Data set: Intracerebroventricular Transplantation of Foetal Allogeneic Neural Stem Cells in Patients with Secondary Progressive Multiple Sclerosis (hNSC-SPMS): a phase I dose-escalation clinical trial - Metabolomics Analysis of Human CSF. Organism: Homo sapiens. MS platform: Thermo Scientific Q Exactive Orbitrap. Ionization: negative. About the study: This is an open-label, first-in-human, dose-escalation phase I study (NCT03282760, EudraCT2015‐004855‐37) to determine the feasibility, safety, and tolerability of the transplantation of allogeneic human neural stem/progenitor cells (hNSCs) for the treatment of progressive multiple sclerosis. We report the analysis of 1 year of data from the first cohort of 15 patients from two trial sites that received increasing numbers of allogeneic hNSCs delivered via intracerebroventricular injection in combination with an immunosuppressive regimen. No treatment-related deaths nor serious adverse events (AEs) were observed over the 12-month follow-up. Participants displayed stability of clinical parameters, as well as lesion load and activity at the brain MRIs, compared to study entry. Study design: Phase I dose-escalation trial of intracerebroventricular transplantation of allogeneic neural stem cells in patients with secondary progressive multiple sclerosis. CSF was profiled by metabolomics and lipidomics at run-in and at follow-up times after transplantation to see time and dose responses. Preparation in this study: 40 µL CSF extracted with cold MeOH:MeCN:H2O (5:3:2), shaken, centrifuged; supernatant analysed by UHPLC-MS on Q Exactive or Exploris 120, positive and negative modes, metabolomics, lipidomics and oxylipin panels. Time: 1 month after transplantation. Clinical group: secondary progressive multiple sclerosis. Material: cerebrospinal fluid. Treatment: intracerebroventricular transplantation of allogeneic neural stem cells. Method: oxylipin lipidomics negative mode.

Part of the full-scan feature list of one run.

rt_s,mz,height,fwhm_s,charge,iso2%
269,519.1400,5.2e4,3,-,-
269,128.9583,4.9e4,3,-,-
269,128.0341,4.3e4,21,-,-
269,183.0109,3.7e4,4,-,-
269,127.0370,3.7e4,5,-,-
269,503.0691,2.7e5,3,1,17
269,376.0233,2.2e5,2,-,-
269,583.4328,1.4e5,4,1,-
269,525.0399,1.3e5,3,-,-
269,487.0542,1.3e5,2,-,-
269,302.9852,9.8e4,4,-,-
269,473.0294,9.1e4,2,-,-
269,469.0437,8.0e4,3,-,-
269,474.0940,5.7e4,2,-,-
269,525.0562,4.7e4,3,-,-
269,323.2202,4.1e4,5,-,-
269,243.1598,3.5e4,5,-,-
269,558.9895,5.4e4,3,-,-
269,121.0394,4.5e4,6,-,-
269,388.2702,1.8e5,3,-,-
269,464.1132,6.6e4,19,-,-
270,389.8795,2.6e5,4,1,-
270,523.0615,1.5e5,3,1,-
270,433.0307,3.5e4,1,-,-
270,125.0708,3.4e4,19,-,-
270,582.1411,2.7e4,19,-,-
270,136.0504,2.4e4,7,-,-
270,168.0436,2.1e4,3,-,-
270,185.0813,3.1e4,19,-,-
270,613.3377,2.8e4,1,-,-
270,248.0800,2.7e4,5,-,-
270,492.3550,2.6e4,2,-,-
270,451.0230,7.4e4,2,1,-
270,313.2385,6.3e4,3,-,-
270,729.4797,4.7e4,3,1,-
270,372.0659,2.9e4,14,-,-
270,118.9611,2.3e4,4,-,-
271,447.0643,3.2e5,5,1,-
271,409.0217,1.2e5,4,1,51
271,409.2727,8.8e4,2,-,-
271,511.2339,7.4e4,20,-,-
271,463.2339,6.8e4,23,1,-
271,423.0443,5.8e4,2,-,-
271,463.0771,5.7e4,2,1,-
271,493.0706,5.5e4,4,-,-
271,479.0185,3.1e4,3,-,-
271,389.2540,2.6e4,1,-,-
271,657.1580,2.5e4,3,-,-
271,199.0970,2.5e4,18,-,-
271,309.1741,2.4e4,4,-,-
271,257.2122,2.4e4,5,-,-
271,270.2156,2.4e4,14,-,-
271,168.1021,2.5e4,18,-,-
271,134.0461,2.2e4,19,-,-
271,207.0873,2.2e4,4,-,-
272,313.0430,3.4e4,5,-,-
272,216.1237,3.3e4,19,-,-
272,149.0710,3.1e4,18,-,-
272,141.0658,2.9e4,19,-,-
272,227.0041,2.4e4,3,-,-
272,157.0495,2.1e4,18,-,-
272,249.9781,5.4e4,18,-,-
272,226.0065,4.0e4,3,-,-
272,588.3310,2.9e4,2,-,-
272,253.2173,2.9e4,18,-,-
272,327.0944,3.5e4,3,-,-
272,164.9265,3.1e4,19,-,-
272,289.9370,2.9e4,18,-,-
272,573.0906,2.4e4,1,-,-
272,242.9433,2.3e4,18,-,-
272,174.0012,2.2e4,17,-,-
272,183.0767,2.1e4,19,-,-
273,345.1323,4.9e4,3,-,-
273,178.0978,3.7e4,20,-,-
273,446.0852,2.7e4,16,-,-
273,181.0975,2.4e4,19,-,-
273,134.8935,2.4e4,18,-,-
273,178.9783,2.1e4,5,-,-
273,341.2698,5.9e4,3,-,-
273,156.8939,4.7e4,20,-,-
273,525.0404,4.1e4,3,1,-
273,164.8947,2.7e4,19,-,-
273,789.4229,2.1e4,4,-,-
273,612.3309,2.4e4,2,-,-
274,487.0174,2.1e4,2,-,-
274,564.3314,2.1e4,2,-,-
274,160.8918,5.1e4,19,-,-
274,485.0204,4.7e4,2,-,-
274,204.9399,3.2e4,19,-,-
274,133.0396,2.5e4,19,-,-
274,463.0596,2.3e4,4,-,-
274,431.3168,2.2e4,2,-,-
275,407.2572,1.9e5,2,1,34
275,405.0349,2.8e4,4,-,-
275,125.0344,2.7e4,18,-,-
275,179.0557,2.6e4,2,-,-
275,373.1631,2.4e4,8,-,-
275,169.0973,2.4e4,19,-,-
275,409.2728,1.2e5,3,1,39
275,157.0973,3.4e4,19,-,-
275,227.1649,3.4e4,19,-,-
275,112.0391,2.3e4,19,-,-
275,523.0622,7.3e4,4,-,-
276,305.1760,2.2e5,8,1,-
276,503.2865,3.2e4,3,-,-
276,295.2280,2.2e4,8,-,-
276,573.0910,2.1e5,3,1,63
276,335.1900,1.2e5,2,1,20
276,323.1901,1.1e5,2,1,-
276,307.0473,4.0e4,4,-,-
276,577.0862,3.5e4,3,-,-
276,161.8931,3.2e4,18,-,-
276,233.0281,3.1e4,4,-,-
276,303.9889,2.9e4,18,-,-
276,512.2370,2.6e4,18,-,-
276,291.0161,2.4e4,4,-,-
277,173.0298,2.2e4,18,-,-
277,315.0580,3.3e5,3,-,-
277,588.3312,1.2e5,3,1,-
277,300.0435,8.8e4,3,-,-
277,407.1455,7.1e4,2,1,35
277,317.0542,4.8e4,3,-,-
277,424.0742,3.9e4,4,-,-
277,301.0408,3.8e4,3,-,-
277,365.0346,2.3e4,3,-,-
277,243.1964,1.1e5,3,1,-
277,425.0713,7.2e4,3,1,-
277,316.0573,5.8e4,3,-,-
277,583.4333,3.2e4,3,-,-
277,524.2785,2.9e4,2,-,-
277,199.1697,2.5e4,4,-,-
278,433.0120,7.3e4,6,-,-
278,479.0177,5.2e4,2,1,-
278,435.0094,2.2e4,4,-,-
278,379.2686,3.1e4,18,-,-
279,645.0661,2.6e5,2,1,44
279,667.0484,1.3e5,2,1,47
279,418.9585,1.1e5,2,1,20
279,689.0930,9.4e4,3,1,40
279,759.0436,7.8e4,3,1,43
279,576.9975,4.7e4,2,1,-
279,662.0563,4.3e4,3,1,46
279,581.0494,4.2e4,3,-,-
279,713.0529,4.1e4,2,1,-
279,683.0927,3.5e4,2,1,-
279,582.0495,2.8e4,2,1,-
279,205.1593,7.4e4,2,-,-
279,383.1431,4.2e4,8,-,-
279,227.2013,2.2e4,19,-,-
280,393.1720,1.8e5,9,1,-
280,564.3311,1.2e5,3,1,-
280,499.0722,4.6e4,5,1,-
280,282.9952,1.3e5,6,-,-
280,403.0922,4.5e4,2,1,-
280,242.0379,2.8e4,3,-,-
280,449.0979,2.8e4,2,-,-
280,583.1198,3.0e5,2,1,33
280,241.0389,2.0e5,2,-,-
280,537.1144,5.6e4,2,1,31
280,317.0370,5.3e4,3,-,-
280,361.1669,4.7e4,4,-,-
280,627.1465,4.1e4,2,1,-
280,379.1891,3.9e4,3,-,-
280,399.2753,3.5e4,2,-,-
280,461.1590,2.3e4,8,-,-
281,255.1965,5.1e4,19,-,-
281,367.2162,4.0e4,3,-,-
281,653.3019,3.5e4,3,1,-
281,507.0498,2.6e4,4,-,-
281,527.0208,5.1e4,3,1,33
281,500.2786,2.9e4,2,-,-
282,495.0492,3.1e5,2,1,24
282,299.2593,2.2e5,3,1,-
282,485.0203,7.1e4,2,1,53
282,367.2449,3.1e4,16,-,-
282,449.0435,9.4e4,3,1,-
282,259.1191,4.6e4,2,-,-
282,411.2424,2.4e4,2,-,-
283,115.9194,2.1e5,18,-,-
283,389.0410,5.2e4,4,1,-
283,493.0698,1.7e5,3,1,24
283,483.0409,4.6e4,3,1,51
283,450.0620,3.8e4,3,-,-
283,327.2542,2.7e4,3,-,-
283,434.0117,2.2e4,6,-,-
284,499.0722,4.6e4,3,1,58
284,509.1005,3.5e4,3,-,-
284,333.1382,3.3e4,4,-,-
285,379.1435,2.2e4,4,-,-
286,559.0391,3.6e4,3,1,-
286,451.0233,2.6e4,3,-,-
287,659.1181,1.6e5,2,1,40
287,315.0581,1.1e5,3,-,-
287,271.2280,1.1e5,4,1,-
287,525.0411,8.8e4,3,1,31
287,649.0892,7.1e4,2,1,72
287,434.9909,2.8e4,2,-,-
287,595.1008,2.2e4,2,-,-
287,583.0289,2.6e4,2,-,-
287,571.0468,2.5e4,2,-,-
287,158.9856,2.4e4,18,-,-
287,613.1136,2.3e4,2,-,-
287,522.0830,2.1e4,2,-,-
287,443.0623,8.3e4,2,-,-
288,331.0527,3.4e5,2,-,-
288,313.0422,2.4e5,3,-,-
288,493.1240,2.1e5,2,1,21
288,407.0860,1.8e5,2,-,-
288,685.1158,1.0e5,1,-,-
288,339.2907,7.7e4,2,-,-
288,671.4170,6.0e4,2,-,-
288,687.1130,4.8e4,1,-,-
288,333.0494,4.6e4,2,-,-
288,471.0803,4.5e4,2,-,-
288,505.0184,2.7e4,1,-,-
288,402.2442,4.9e4,1,-,-
288,585.4493,3.6e4,1,-,-
288,159.1017,3.2e4,19,-,-
288,505.0514,9.8e4,2,-,-
288,615.0734,9.3e4,1,-,-
288,387.0606,8.8e4,2,-,-
289,139.0059,1.5e5,4,-,-
289,129.0545,1.2e5,38,-,-
289,239.6691,2.3e5,1,-,-
289,224.6710,1.8e5,2,-,-
289,169.0335,1.7e5,3,-,-
289,207.0868,1.6e5,3,-,-
289,527.0203,1.4e5,3,-,-
289,133.9847,1.3e5,3,-,-
289,192.9802,1.1e5,3,-,-
289,599.0599,8.7e4,2,-,-
289,150.9877,3.2e5,3,-,-
289,242.0384,2.7e5,2,-,-
289,431.0325,2.5e5,3,-,-
289,433.0115,2.1e5,3,-,-
289,613.0760,1.8e5,6,-,-
289,243.0353,1.5e5,3,-,-
289,152.9671,1.4e5,3,-,-
289,147.0292,1.3e5,3,-,-
289,299.0511,1.3e5,4,-,-
290,210.0660,3.3e5,2,-,-
290,135.0471,3.0e5,3,-,-
290,221.0486,3.0e5,3,-,-
290,226.0068,2.1e5,3,-,-
290,118.9611,2.1e5,3,-,-
290,137.0263,1.8e5,3,-,-
290,212.0456,8.7e4,3,-,-
290,165.8168,7.6e4,3,-,-
290,551.1476,3.0e5,3,1,-
290,189.0075,1.9e5,22,-,-
290,227.0037,1.6e5,7,-,-
290,140.0705,1.2e5,3,-,-
290,106.0396,8.4e4,4,-,-
290,100.9322,3.4e5,8,-,-
290,271.0129,2.7e5,2,-,-
290,282.9947,2.1e5,3,-,-
290,422.1904,1.9e5,9,-,-
291,377.0387,2.8e5,2,-,-
291,526.0907,1.4e5,1,-,-
291,347.0111,1.9e5,2,-,-
291,655.1592,8.4e4,2,-,-
291,123.0551,5.4e4,26,-,-
291,387.0973,2.2e5,3,-,-
291,447.3328,8.3e4,1,-,-
292,337.2058,2.8e5,3,-,-
292,423.0738,2.2e5,3,1,44
292,135.0471,1.7e5,3,-,-
292,659.0269,9.7e4,4,-,-
292,505.0517,9.3e4,4,-,-
292,443.3492,7.9e4,2,-,-
292,599.0600,6.8e4,2,-,-
292,157.0860,6.2e4,24,-,-
292,477.1282,6.1e4,2,-,-
292,181.0517,3.0e4,2,-,-
292,315.0579,2.5e5,2,-,-
292,614.0756,6.8e4,3,-,-
292,311.2016,5.0e4,4,-,-
292,199.1695,4.6e4,2,-,-
292,156.8939,4.6e4,25,-,-
292,257.1754,6.3e4,3,-,-
292,146.9223,5.5e4,7,-,-
293,300.0255,1.5e5,4,-,-
293,299.2588,1.2e5,2,-,-
293,301.0232,1.1e5,5,-,-
293,593.4535,9.9e4,3,1,-
293,660.0271,7.4e4,3,-,-
293,171.0265,6.0e4,15,-,-
293,249.1493,5.9e4,2,-,-
293,160.8918,5.1e4,23,-,-
293,145.0858,4.4e4,4,-,-
293,125.0344,4.1e4,2,-,-
293,527.0198,3.9e4,2,-,-
293,301.0405,3.7e4,3,-,-
293,397.1586,3.4e4,6,-,-
293,560.3798,3.2e4,2,-,-
293,365.2698,3.1e4,2,-,-
293,307.0470,3.0e4,3,-,-
293,392.0743,2.5e4,3,-,-
293,222.6779,2.8e5,2,-,-
293,437.0791,4.4e4,6,-,-
293,586.9869,4.3e4,3,-,-
293,223.6760,4.2e4,2,-,-
293,225.3773,4.2e4,2,-,-
293,367.2446,3.4e4,6,-,-
293,429.2972,3.3e4,3,-,-
293,167.0816,3.1e4,4,-,-
293,159.1017,3.9e4,23,-,-
293,181.0975,2.9e4,23,-,-
293,113.0231,2.2e4,20,-,-
293,142.0499,2.1e4,23,-,-
294,407.1873,1.7e5,5,1,-
294,483.0408,1.0e5,2,1,69
294,162.8925,8.4e4,25,-,-
294,120.0554,5.4e4,25,-,-
294,451.0585,4.9e4,2,-,-
294,509.0640,3.2e4,1,-,-
294,257.2122,2.8e4,5,-,-
294,475.1748,2.7e4,4,-,-
294,215.0923,2.5e4,7,-,-
294,215.0533,2.4e4,22,-,-
294,161.8931,2.9e4,23,-,-
294,153.0660,2.6e4,13,-,-
294,158.9857,2.4e4,22,-,-
294,185.0422,2.1e4,6,-,-
294,423.1931,2.1e4,14,-,-
295,597.0811,2.2e5,2,1,37
295,127.0865,2.2e4,23,-,-
295,238.6714,7.7e4,3,-,-
295,369.3010,6.7e4,3,-,-
295,164.8173,5.5e4,3,-,-
295,307.1950,8.0e4,4,1,-
295,566.3464,6.8e4,3,1,-
295,313.1647,2.2e4,20,-,-
296,445.3172,3.6e4,3,-,-
296,165.0659,2.2e4,20,-,-
296,381.2318,9.8e4,3,1,-
296,467.1234,5.3e4,4,-,-
297,509.1005,3.3e5,3,1,23
297,499.0721,3.2e5,3,1,58
297,301.0057,2.9e5,3,-,-
297,645.0660,2.5e5,2,1,39
297,419.0508,2.2e5,3,1,17
297,441.0327,1.5e5,3,1,20
297,343.0526,1.5e5,2,1,10
297,553.1273,1.5e5,3,1,23
297,228.9658,1.1e5,2,-,-
297,635.0367,9.1e4,2,1,70
297,271.0131,7.1e4,2,-,-
297,608.3186,6.1e4,2,-,-
297,446.0850,5.2e4,8,-,-
297,377.0382,5.1e4,3,-,-
297,480.3095,4.9e4,3,-,-
297,530.3019,4.6e4,3,-,-
297,491.0904,4.0e4,3,-,-
297,337.2151,3.9e4,2,-,-
297,418.9587,3.7e4,2,-,-
297,347.0111,3.7e4,2,-,-
297,303.0026,3.5e4,3,-,-
297,567.1427,3.0e4,2,1,-
297,713.0534,2.8e4,2,-,-
297,759.0437,2.6e4,1,-,-
297,409.1361,2.6e4,2,-,-
297,577.0880,2.5e4,3,-,-
297,347.2440,1.2e5,2,1,-
297,509.0085,8.2e4,2,1,-
297,302.0049,4.7e4,3,-,-
297,667.0476,4.0e4,3,-,-
297,526.0908,3.4e4,3,-,-
297,689.0927,3.2e4,2,1,-
297,373.7985,2.5e4,2,-,-
297,541.0363,2.3e4,3,-,-
297,639.0334,2.2e4,2,-,-
297,583.0289,7.9e4,3,1,44
298,425.2582,6.1e4,2,1,-
298,647.1091,4.9e4,3,1,68
298,341.2697,2.5e4,4,-,-
298,520.3856,3.2e4,2,-,-
298,469.2837,2.4e4,3,-,-
299,249.9782,3.4e4,9,-,-
300,597.0811,1.9e5,3,1,31
300,127.0389,2.9e4,20,-,-
300,643.0866,5.8e4,3,1,33
300,309.0837,2.6e4,3,-,-
300,633.0582,2.6e4,2,-,-
300,426.0715,2.4e4,3,-,-
300,424.0742,5.4e4,3,-,-
300,477.1292,4.0e4,3,1,-
301,419.0509,3.4e5,2,1,16
301,567.4380,3.0e5,3,1,8
301,499.0723,3.0e5,2,1,56
301,441.0327,2.2e5,2,1,15
301,343.0527,2.2e5,2,1,16
301,228.9658,1.4e5,3,-,-
301,553.1274,1.2e5,3,1,-
301,271.0132,9.9e4,2,-,-
301,302.0049,6.9e4,3,-,-
301,347.0113,6.7e4,2,-,-
301,377.0381,5.4e4,3,-,-
301,303.0025,5.4e4,3,-,-
301,472.3281,4.9e4,2,-,-
